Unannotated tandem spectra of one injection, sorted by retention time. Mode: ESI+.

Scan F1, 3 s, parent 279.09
-----
• 149.0235,"10000"
• 279.0930,"3254"
• 65.0027,"2001"
• 219.0566,"577"
• 169.2055,"483"
-----

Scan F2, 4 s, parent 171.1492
-----
• 89.0714,"10000"
• 171.1495,"6733"
• 72.0451,"6514"
• 83.0859,"2908"
• 55.0547,"484"
-----

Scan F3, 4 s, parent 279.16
-----
• 149.0234,"10000"
• 57.0706,"497"
• 71.0861,"495"
-----

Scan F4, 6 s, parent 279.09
-----
• 149.0234,"10000"
• 63.9284,"597"
• 260.9205,"566"
• 238.2594,"538"
• 153.0119,"483"
-----

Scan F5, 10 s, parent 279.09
-----
• 149.0235,"10000"
• 279.0938,"2812"
• 219.0574,"590"
• 188.1409,"522"
• 57.0707,"515"
• 167.0685,"497"
• 236.8571,"476"
• 85.0649,"429"
-----

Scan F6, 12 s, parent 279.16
-----
• 149.0233,"10000"
• 57.0706,"503"
• 150.0257,"476"
• 53.9324,"401"
-----

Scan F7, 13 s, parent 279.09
-----
• 149.0233,"10000"
• 279.0936,"2703"
• 57.0707,"497"
• 63.9956,"481"
• 218.7724,"468"
• 81.0932,"426"
-----

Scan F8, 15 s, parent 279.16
-----
• 149.0233,"10000"
• 219.0578,"584"
• 71.0863,"501"
• 57.0706,"473"
-----

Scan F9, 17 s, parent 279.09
-----
• 149.0235,"10000"
• 65.7883,"1927"
• 279.0930,"1814"
• 71.0861,"737"
• 57.3069,"451"
• 259.6642,"450"
• 137.5522,"442"
• 103.3781,"416"
-----

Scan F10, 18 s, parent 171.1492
-----
• 89.0713,"10000"
• 72.0450,"7324"
• 171.1493,"6987"
• 83.0859,"2317"
• 73.9073,"491"
-----

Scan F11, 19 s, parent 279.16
-----
• 149.0232,"10000"
• 219.0569,"605"
• 71.0863,"480"
-----

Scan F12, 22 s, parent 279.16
-----
• 149.0234,"10000"
• 71.0860,"484"
• 150.0265,"463"
• 224.8004,"460"
• 77.9400,"456"
• 57.0709,"435"
• 56.9122,"421"
-----

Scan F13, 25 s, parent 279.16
-----
• 149.0233,"10000"
• 212.2245,"487"
• 219.0576,"484"
• 71.0861,"432"
• 81.8863,"427"
• 88.9349,"423"
-----

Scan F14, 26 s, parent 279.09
-----
• 149.0234,"10000"
• 279.0930,"2487"
• 166.1232,"448"
• 205.0384,"415"
-----

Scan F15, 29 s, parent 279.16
-----
• 149.0235,"10000"
• 57.0706,"557"
• 107.8951,"434"
-----

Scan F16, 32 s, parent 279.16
-----
• 149.0233,"10000"
• 219.0565,"571"
• 57.0705,"526"
-----

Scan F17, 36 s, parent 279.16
-----
• 149.0234,"10000"
• 117.1583,"619"
• 275.1778,"545"
-----

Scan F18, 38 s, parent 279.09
-----
• 149.0234,"10000"
• 279.0940,"3179"
• 57.0707,"609"
• 219.0576,"452"
-----

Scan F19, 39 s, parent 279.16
-----
• 149.0234,"10000"
• 64.8969,"2137"
• 219.0576,"678"
• 71.0862,"417"
-----

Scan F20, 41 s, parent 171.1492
-----
• 89.0714,"10000"
• 171.1493,"7944"
• 72.0449,"6982"
• 83.0860,"1929"
-----

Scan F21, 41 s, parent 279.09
-----
• 149.0234,"10000"
• 279.0933,"3469"
• 121.0779,"500"
• 81.0710,"446"
-----

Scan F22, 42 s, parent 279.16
-----
• 149.0235,"10000"
• 64.8982,"2959"
• 71.0861,"583"
• 219.0567,"432"
-----

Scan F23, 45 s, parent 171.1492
-----
• 89.0714,"10000"
• 72.0451,"9443"
• 171.1493,"9365"
• 83.0860,"2773"
• 111.0431,"834"
-----

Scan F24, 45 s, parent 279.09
-----
• 149.0234,"10000"
• 279.0937,"3406"
• 219.0577,"791"
-----

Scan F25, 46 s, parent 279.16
-----
• 149.0232,"10000"
• 64.9006,"3091"
• 219.0553,"550"
• 57.0705,"512"
• 161.0919,"478"
-----

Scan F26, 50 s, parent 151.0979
-----
• 151.0976,"10000"
• 111.0793,"8428"
• 110.0715,"5073"
• 124.0870,"1732"
• 67.0297,"1667"
• 109.0764,"1566"
• 69.0453,"1486"
• 134.0711,"1166"
• 68.0500,"1118"
• 68.0330,"1115"
• 83.0608,"859"
• 84.0562,"605"
• 82.0657,"471"
• 123.0918,"415"
• 95.0607,"369"
• 93.0452,"356"
• 135.0916,"346"
-----

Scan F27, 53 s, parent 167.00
-----
• 157.0110,"10000"
• 134.9198,"8213"
• 142.9669,"5669"
• 79.0218,"5044"
• 61.0113,"3022"
• 152.9303,"2026"
• 139.0003,"1781"
• 78.0140,"1627"
• 141.0161,"1621"
• 116.9094,"1517"
• 143.9671,"1443"
• 90.9481,"1282"
• 150.9512,"1009"
• 115.9644,"958"
• 114.9864,"897"
• 62.9905,"848"
• 71.9298,"848"
• 62.0191,"795"
-----

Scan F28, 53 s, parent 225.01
-----
• 62.0192,"10000"
• 165.0066,"7510"
• 137.0117,"2351"
• 61.0114,"1658"
• 71.9299,"1643"
• 146.9959,"1329"
• 90.9481,"1160"
• 72.9377,"1085"
• 55.9351,"1078"
• 118.9249,"966"
• 150.9512,"964"
• 183.0177,"952"
• 134.9563,"812"
• 155.0224,"735"
• 64.0150,"715"
• 178.9455,"647"
• 166.0077,"634"
• 105.9173,"582"
-----

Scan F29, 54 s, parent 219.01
-----
• 159.0065,"10000"
• 157.0110,"5820"
• 134.9562,"5664"
• 192.9621,"5479"
• 150.9510,"3821"
• 61.0113,"3008"
• 152.9665,"2355"
• 219.0099,"1385"
• 158.0138,"1366"
• 178.9456,"1137"
• 168.9617,"1072"
• 196.9562,"764"
• 200.9993,"679"
• 174.9509,"660"
• 139.0004,"462"
• 63.0070,"441"
-----

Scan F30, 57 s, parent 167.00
-----
• 157.0110,"10000"
• 134.9198,"5996"
• 142.9669,"4294"
• 79.0218,"3494"
• 61.0113,"2717"
• 152.9304,"1813"
• 139.0004,"1764"
• 141.0161,"1670"
• 143.9672,"1392"
• 78.0139,"1147"
• 116.9093,"1119"
• 90.9481,"830"
• 71.9299,"817"
• 120.0811,"795"
• 88.9531,"735"
• 150.9508,"626"
• 149.0234,"625"
• 72.9377,"589"
-----

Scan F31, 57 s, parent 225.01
-----
• 62.0192,"10000"
• 165.0066,"8975"
• 137.0117,"3220"
• 146.9960,"1493"
• 71.9299,"1492"
• 61.0114,"1322"
• 183.0172,"1182"
• 118.9248,"1102"
• 55.9351,"1101"
• 90.9482,"1096"
• 72.9377,"1063"
• 155.0220,"1035"
• 134.9558,"990"
• 166.0082,"952"
• 150.9513,"822"
• 105.9173,"668"
• 64.0147,"607"
• 165.0547,"562"
-----

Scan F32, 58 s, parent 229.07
-----
• 150.9511,"10000"
• 61.0113,"9927"
• 168.9620,"2649"
• 144.9475,"1232"
• 190.9336,"702"
• 221.0731,"672"
• 180.7817,"634"
• 99.9439,"542"
-----

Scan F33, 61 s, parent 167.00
-----
• 157.0109,"10000"
• 134.9198,"5918"
• 142.9668,"4038"
• 79.0217,"2549"
• 61.0113,"2147"
• 139.0002,"1692"
• 141.0160,"1614"
• 152.9303,"1359"
• 143.9667,"1003"
• 116.9093,"920"
• 90.9480,"776"
• 78.0138,"749"
• 88.9529,"718"
• 149.0233,"583"
• 150.9503,"535"
• 72.9376,"458"
• 120.0812,"441"
-----

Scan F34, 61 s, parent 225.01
-----
• 165.0066,"10000"
• 62.0191,"9805"
• 137.0116,"3123"
• 146.9961,"1788"
• 71.9299,"1740"
• 61.0113,"1522"
• 55.9350,"1116"
• 155.0223,"1041"
• 90.9481,"1006"
• 150.9509,"1003"
• 72.9376,"992"
• 166.0079,"943"
• 118.9250,"900"
• 64.0150,"875"
• 183.0175,"851"
• 178.9456,"717"
• 105.9172,"679"
• 134.9556,"582"
-----

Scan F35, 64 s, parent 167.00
-----
• 157.0109,"10000"
• 134.9198,"5215"
• 142.9668,"3882"
• 61.0113,"2416"
• 79.0217,"2313"
• 139.0002,"1840"
• 152.9304,"1367"
• 141.0159,"1346"
• 143.9668,"1145"
• 116.9094,"1003"
• 88.9530,"775"
• 90.9481,"771"
• 120.0807,"563"
• 149.0229,"522"
• 72.9375,"498"
• 78.0139,"494"
• 71.9299,"484"
• 132.9242,"453"
-----

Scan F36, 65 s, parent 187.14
-----
• 114.0915,"10000"
• 142.9502,"1353"
• 55.9351,"1207"
• 79.0218,"817"
• 105.9350,"781"
• 163.9402,"721"
• 128.9508,"626"
• 88.0219,"610"
• 90.9481,"440"
• 118.9427,"425"
-----

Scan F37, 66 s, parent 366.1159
-----
• 204.0629,"10000"
• 366.1160,"5669"
• 285.2470,"635"
• 79.0217,"485"
-----

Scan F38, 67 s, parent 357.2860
-----
• 227.1752,"10000"
• 114.0915,"9004"
• 244.2017,"5444"
• 357.2857,"4424"
• 131.1180,"3257"
• 340.2589,"2983"
• 209.1647,"2242"
• 96.0811,"1418"
• 339.2757,"1278"
• 322.2483,"1093"
• 226.1911,"725"
• 228.1790,"555"
• 113.1075,"545"
-----

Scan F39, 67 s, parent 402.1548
-----
• 70.0657,"10000"
• 177.0546,"5879"
• 139.0391,"1099"
• 345.0960,"665"
• 181.0487,"464"
• 323.9091,"409"
-----

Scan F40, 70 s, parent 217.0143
-----
• 157.0110,"10000"
• 61.0113,"1176"
• 139.0002,"758"
• 217.0155,"429"
-----

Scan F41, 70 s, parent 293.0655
-----
• 219.0651,"10000"
• 221.0443,"9131"
• 247.0600,"9121"
• 159.0441,"8418"
• 187.0389,"7974"
• 215.0339,"7007"
• 263.0549,"5234"
• 193.0495,"5181"
• 275.0547,"4241"
• 85.0289,"4207"
• 195.0288,"3984"
• 293.0656,"3572"
• 205.0495,"3350"
• 191.0339,"3149"
• 233.0443,"2854"
• 216.0412,"2642"
• 191.0703,"2539"
• 204.0417,"2529"
-----

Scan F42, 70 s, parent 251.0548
-----
• 205.0495,"10000"
• 233.0443,"6768"
• 219.0287,"3687"
• 177.0546,"3484"
• 191.0338,"2374"
• 175.0389,"1920"
• 147.0440,"1309"
• 173.0234,"701"
• 190.0260,"658"
• 206.0535,"657"
• 119.0494,"640"
• 149.0597,"508"
• 234.0477,"480"
• 145.0285,"474"
-----

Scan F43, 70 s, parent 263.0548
-----
• 195.0289,"10000"
• 245.0444,"3926"
• 175.0390,"3599"
• 217.0495,"2759"
• 147.0441,"2140"
• 230.0210,"2014"
• 235.0601,"1835"
• 207.0652,"1630"
• 189.0546,"1556"
• 227.0339,"1396"
• 202.0260,"1250"
• 220.0365,"1114"
• 193.0495,"1069"
• 263.0549,"991"
• 161.0596,"834"
• 192.0416,"833"
• 180.0053,"807"
• 179.0704,"802"
-----

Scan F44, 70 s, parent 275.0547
-----
• 159.0441,"10000"
• 187.0390,"8550"
• 219.0651,"8232"
• 205.0495,"4968"
• 233.0442,"4797"
• 247.0599,"4419"
• 215.0339,"4375"
• 275.0548,"4326"
• 204.0417,"3176"
• 232.0365,"2642"
• 229.0495,"2438"
• 191.0702,"2400"
• 216.0414,"2360"
• 257.0444,"2032"
• 131.0493,"1901"
• 179.0338,"1885"
• 176.0467,"1545"
• 177.0546,"1517"
-----

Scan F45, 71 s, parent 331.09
-----
• 182.0530,"10000"
• 234.0479,"8120"
• 181.0497,"6553"
• 206.0530,"6353"
• 222.0479,"6250"
• 220.0685,"5894"
• 192.0372,"5083"
• 248.0636,"4885"
• 264.0581,"4666"
• 178.0216,"4331"
• 210.0479,"4248"
• 198.0478,"3948"
• 196.0322,"3926"
• 191.0338,"3630"
• 194.0532,"3530"
• 246.0477,"3218"
• 205.0491,"2820"
• 195.0287,"2788"
-----

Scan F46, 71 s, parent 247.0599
-----
• 159.0440,"10000"
• 187.0390,"9707"
• 219.0651,"9395"
• 215.0338,"6660"
• 247.0600,"5908"
• 204.0416,"4622"
• 232.0366,"3450"
• 191.0702,"2512"
• 176.0469,"2152"
• 131.0492,"2150"
• 205.0492,"1875"
• 229.0495,"1500"
• 177.0545,"1042"
• 188.0425,"813"
• 220.0683,"771"
• 201.0546,"695"
• 160.0477,"628"
• 216.0377,"625"
-----

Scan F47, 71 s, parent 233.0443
-----
• 205.0494,"10000"
• 233.0443,"5581"
• 177.0546,"2871"
• 190.0259,"2502"
• 162.0310,"1456"
• 218.0209,"1138"
• 173.0233,"900"
• 206.0528,"850"
• 145.0285,"486"
-----

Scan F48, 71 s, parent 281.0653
-----
• 197.0445,"10000"
• 175.0389,"5293"
• 235.0600,"4558"
• 207.0651,"4338"
• 263.0548,"3313"
• 245.0444,"3188"
• 193.0495,"3030"
• 179.0341,"2305"
• 147.0441,"1931"
• 195.0289,"1512"
• 179.0699,"1447"
• 153.0548,"1279"
• 217.0493,"1173"
• 205.0497,"1115"
• 221.0442,"1030"
• 227.0341,"933"
• 97.0288,"886"
• 192.0417,"864"
-----

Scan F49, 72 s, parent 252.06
-----
• 205.0494,"10000"
• 233.0443,"6323"
• 177.0546,"3784"
• 219.0287,"3464"
• 206.0529,"2771"
• 191.0337,"2717"
• 234.0477,"2056"
• 175.0389,"2037"
• 147.0441,"1398"
• 220.0321,"984"
• 178.0580,"871"
• 190.0260,"859"
• 173.0233,"828"
• 119.0493,"742"
• 192.0383,"720"
• 162.0309,"603"
• 149.0597,"564"
• 176.0426,"517"
-----

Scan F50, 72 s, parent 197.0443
-----
• 179.0338,"10000"
• 197.0445,"7397"
• 151.0389,"5093"
• 182.0211,"1059"
• 180.0371,"493"
-----

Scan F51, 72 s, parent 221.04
-----
• 193.0496,"10000"
• 206.0210,"5527"
• 178.0260,"1968"
• 165.0546,"1344"
• 161.0233,"1177"
• 133.0286,"694"
• 150.0311,"650"
• 194.0528,"648"
-----

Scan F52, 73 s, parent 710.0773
-----
• 322.9844,"10000"
• 321.9769,"9722"
• 418.0191,"5474"
• 334.9846,"5283"
• 333.9770,"3818"
• 400.0088,"1969"
• 221.0444,"1887"
• 281.9819,"1680"
• 315.9663,"1549"
• 287.9719,"1394"
• 303.9666,"1193"
• 279.9665,"1190"
• 307.9615,"1167"
• 266.9590,"978"
• 401.0150,"947"
• 339.9873,"942"
• 363.9876,"769"
• 306.9537,"739"
-----

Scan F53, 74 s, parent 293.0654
-----
• 219.0651,"10000"
• 247.0600,"9849"
• 187.0389,"9678"
• 221.0445,"9619"
• 159.0441,"9312"
• 215.0339,"8179"
• 263.0547,"5654"
• 193.0497,"5273"
• 85.0289,"4456"
• 275.0551,"4436"
• 195.0293,"3840"
• 205.0498,"3652"
• 293.0655,"3325"
• 233.0449,"3101"
• 191.0339,"3062"
• 216.0414,"2810"
• 204.0416,"2607"
• 217.0495,"2386"
-----

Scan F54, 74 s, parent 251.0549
-----
• 205.0495,"10000"
• 233.0445,"6694"
• 177.0547,"3833"
• 219.0288,"3599"
• 191.0338,"2681"
• 175.0391,"2225"
• 147.0442,"1080"
• 173.0234,"764"
• 190.0259,"713"
• 206.0534,"633"
• 119.0497,"608"
• 145.0282,"579"
• 149.0599,"408"
-----

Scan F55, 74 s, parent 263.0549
-----
• 195.0289,"10000"
• 245.0444,"4197"
• 175.0390,"3489"
• 217.0496,"2659"
• 147.0441,"1798"
• 230.0209,"1787"
• 235.0599,"1724"
• 207.0651,"1541"
• 227.0339,"1337"
• 220.0369,"1247"
• 202.0265,"1131"
• 189.0547,"1052"
• 193.0497,"976"
• 263.0553,"972"
• 192.0416,"882"
• 55.0186,"845"
• 119.0494,"828"
• 161.0599,"764"
-----

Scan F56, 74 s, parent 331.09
-----
• 182.0531,"10000"
• 234.0480,"6802"
• 181.0497,"5723"
• 206.0531,"5591"
• 220.0689,"5322"
• 222.0478,"5088"
• 248.0637,"5005"
• 192.0375,"4824"
• 198.0481,"4167"
• 264.0584,"3879"
• 178.0219,"3442"
• 196.0320,"3401"
• 191.0337,"3110"
• 210.0484,"3042"
• 85.0290,"3000"
• 246.0479,"2725"
• 194.0530,"2720"
• 233.0440,"2717"
-----

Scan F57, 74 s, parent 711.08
-----
• 322.9845,"10000"
• 334.9845,"5269"
• 321.9770,"3708"
• 418.0194,"2124"
• 333.9768,"1691"
• 323.9877,"1248"
• 221.0447,"1116"
• 307.9608,"1080"
• 400.0093,"840"
• 280.9731,"836"
• 401.0158,"820"
• 319.9609,"767"
• 209.0448,"763"
• 287.9712,"747"
• 279.9659,"707"
• 281.9822,"701"
• 282.9891,"701"
• 419.0251,"627"
-----

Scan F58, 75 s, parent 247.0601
-----
• 159.0441,"10000"
• 187.0390,"9932"
• 219.0652,"9048"
• 215.0339,"7339"
• 247.0600,"5967"
• 204.0418,"4353"
• 232.0366,"3203"
• 191.0702,"2462"
• 131.0492,"2209"
• 186.9279,"1876"
• 205.0496,"1765"
• 176.0470,"1661"
• 229.0493,"1164"
• 177.0547,"1014"
• 168.9171,"995"
• 201.0543,"786"
• 220.0685,"782"
• 179.0340,"773"
-----

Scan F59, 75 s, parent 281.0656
-----
• 197.0445,"10000"
• 175.0390,"5767"
• 235.0599,"4941"
• 207.0652,"4614"
• 245.0443,"3691"
• 193.0495,"3450"
• 263.0549,"3420"
• 179.0340,"2406"
• 147.0441,"2114"
• 179.0702,"1393"
• 195.0285,"1350"
• 153.0546,"1320"
• 217.0496,"1310"
• 219.0647,"1005"
• 205.0493,"986"
• 192.0414,"983"
• 221.0444,"934"
• 97.0290,"905"
-----

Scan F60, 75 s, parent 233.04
-----
• 205.0495,"10000"
• 190.0261,"2681"
• 177.0546,"2639"
• 218.0210,"1337"
• 162.0311,"1312"
• 173.0235,"865"
• 206.0527,"779"
• 145.0283,"480"
-----

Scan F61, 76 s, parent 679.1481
-----
• 351.0691,"10000"
• 64.0209,"7231"
• 309.0467,"1056"
• 380.7051,"569"
• 633.4869,"536"
• 321.0461,"476"
• 288.7617,"474"
• 233.7448,"463"
• 185.8585,"431"
-----

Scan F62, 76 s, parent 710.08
-----
• 322.9845,"10000"
• 321.9768,"8979"
• 418.0183,"5186"
• 334.9842,"4766"
• 333.9771,"3806"
• 64.0701,"2467"
• 400.0104,"1909"
• 221.0449,"1857"
• 281.9822,"1515"
• 307.9603,"1284"
• 339.9891,"1109"
• 287.9717,"966"
• 266.9593,"947"
• 315.9665,"931"
• 279.9669,"864"
• 303.9658,"854"
• 401.0156,"815"
• 209.0440,"802"
-----

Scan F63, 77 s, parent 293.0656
-----
• 219.0652,"10000"
• 221.0444,"9155"
• 247.0600,"8745"
• 159.0441,"8022"
• 187.0389,"7607"
• 215.0338,"6914"
• 193.0497,"4680"
• 263.0549,"4468"
• 85.0289,"4275"
• 275.0553,"4243"
• 205.0496,"3455"
• 195.0290,"3059"
• 293.0653,"2886"
• 204.0413,"2444"
• 191.0340,"2443"
• 233.0443,"2286"
• 232.0366,"2262"
• 216.0412,"2261"
-----

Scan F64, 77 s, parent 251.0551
-----
• 205.0495,"10000"
• 233.0444,"6963"
• 219.0288,"3721"
• 177.0547,"3516"
• 191.0338,"2693"
• 175.0390,"1996"
• 147.0440,"1329"
• 173.0233,"851"
• 190.0257,"663"
• 119.0494,"649"
• 206.0535,"598"
• 234.0475,"534"
• 149.0598,"478"
• 145.0285,"443"
-----

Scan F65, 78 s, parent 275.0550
-----
• 159.0441,"10000"
• 260.0314,"9458"
• 187.0389,"8530"
• 219.0651,"7861"
• 275.0548,"7041"
• 233.0442,"5068"
• 205.0494,"4917"
• 247.0600,"4670"
• 215.0337,"4609"
• 204.0417,"3022"
• 232.0365,"2737"
• 229.0493,"2260"
• 191.0702,"2257"
• 216.0413,"2244"
• 131.0493,"1912"
• 257.0443,"1764"
• 179.0338,"1749"
• 176.0468,"1699"
-----

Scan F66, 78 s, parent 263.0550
-----
• 195.0288,"10000"
• 245.0443,"4624"
• 175.0389,"4216"
• 217.0494,"2998"
• 147.0440,"2185"
• 230.0209,"1993"
• 235.0597,"1825"
• 207.0652,"1531"
• 189.0545,"1416"
• 227.0338,"1373"
• 202.0261,"1068"
• 193.0498,"1042"
• 220.0365,"1004"
• 263.0545,"986"
• 180.0051,"970"
• 161.0596,"969"
• 192.0413,"939"
• 55.0186,"883"
-----

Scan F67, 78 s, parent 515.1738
-----
• 515.1735,"10000"
• 383.1312,"1747"
• 64.7250,"489"
• 96.7679,"119"
-----

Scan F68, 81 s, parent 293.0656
-----
• 219.0652,"10000"
• 159.0440,"8965"
• 247.0600,"8945"
• 187.0390,"8867"
• 221.0444,"8262"
• 215.0338,"6714"
• 193.0496,"5420"
• 85.0289,"5317"
• 263.0547,"4963"
• 195.0290,"4329"
• 275.0546,"4294"
• 205.0495,"4094"
• 217.0495,"3213"
• 293.0656,"2966"
• 102.0916,"2891"
• 233.0437,"2739"
• 191.0339,"2656"
• 191.0704,"2639"
-----

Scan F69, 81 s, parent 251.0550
-----
• 205.0495,"10000"
• 233.0444,"6680"
• 219.0287,"3601"
• 177.0547,"3372"
• 191.0340,"2629"
• 175.0389,"1873"
• 147.0441,"1312"
• 173.0233,"865"
• 206.0531,"708"
• 190.0261,"587"
• 119.0491,"538"
• 149.0597,"533"
• 234.0475,"499"
• 145.0278,"425"
-----

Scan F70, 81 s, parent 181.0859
-----
• 181.0858,"10000"
• 121.0650,"4988"
• 93.0703,"3950"
• 166.0625,"3799"
• 91.0547,"2357"
• 84.9602,"1860"
• 149.0598,"1818"
• 103.0546,"1431"
• 157.0109,"776"
• 174.9850,"714"
• 152.9515,"683"
• 119.0494,"637"
• 125.0600,"632"
• 95.0496,"556"
• 120.0571,"536"
• 151.0390,"472"
• 138.0672,"466"
• 166.0264,"463"
-----

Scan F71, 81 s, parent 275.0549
-----
• 260.0314,"10000"
• 159.0440,"8208"
• 187.0389,"7075"
• 219.0651,"7017"
• 275.0547,"6440"
• 205.0493,"4419"
• 247.0598,"4407"
• 233.0439,"4404"
• 215.0338,"3909"
• 204.0414,"2898"
• 232.0364,"2676"
• 191.0704,"2437"
• 131.0491,"1853"
• 216.0407,"1791"
• 257.0441,"1709"
• 179.0336,"1616"
• 229.0500,"1348"
• 176.0464,"1315"
-----

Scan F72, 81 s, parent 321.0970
-----
• 153.0545,"10000"
• 139.0389,"6460"
• 163.0388,"1343"
• 209.0805,"786"
• 177.0545,"652"
• 154.0580,"411"
-----

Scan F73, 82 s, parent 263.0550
-----
• 195.0288,"10000"
• 245.0443,"4487"
• 175.0389,"2739"
• 217.0492,"2527"
• 147.0440,"2109"
• 235.0600,"2035"
• 230.0203,"1722"
• 207.0654,"1624"
• 189.0544,"1444"
• 227.0337,"1351"
• 202.0261,"1209"
• 193.0494,"1147"
• 263.0546,"1099"
• 220.0368,"1068"
• 161.0593,"952"
• 79.0218,"903"
• 153.0546,"753"
• 179.0705,"739"
-----

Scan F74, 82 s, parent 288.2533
-----
• 102.0916,"10000"
• 288.2530,"3835"
• 202.1805,"2096"
• 62.0607,"1202"
• 69.0704,"887"
• 128.1075,"570"
-----

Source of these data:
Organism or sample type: Euphorbiaceae
MS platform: Q-Exactive Plus
Preparation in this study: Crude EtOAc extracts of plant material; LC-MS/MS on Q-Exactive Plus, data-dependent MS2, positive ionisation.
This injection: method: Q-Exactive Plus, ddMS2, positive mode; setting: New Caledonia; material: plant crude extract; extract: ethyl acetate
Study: New Caledonian Euphorbiaceae part2
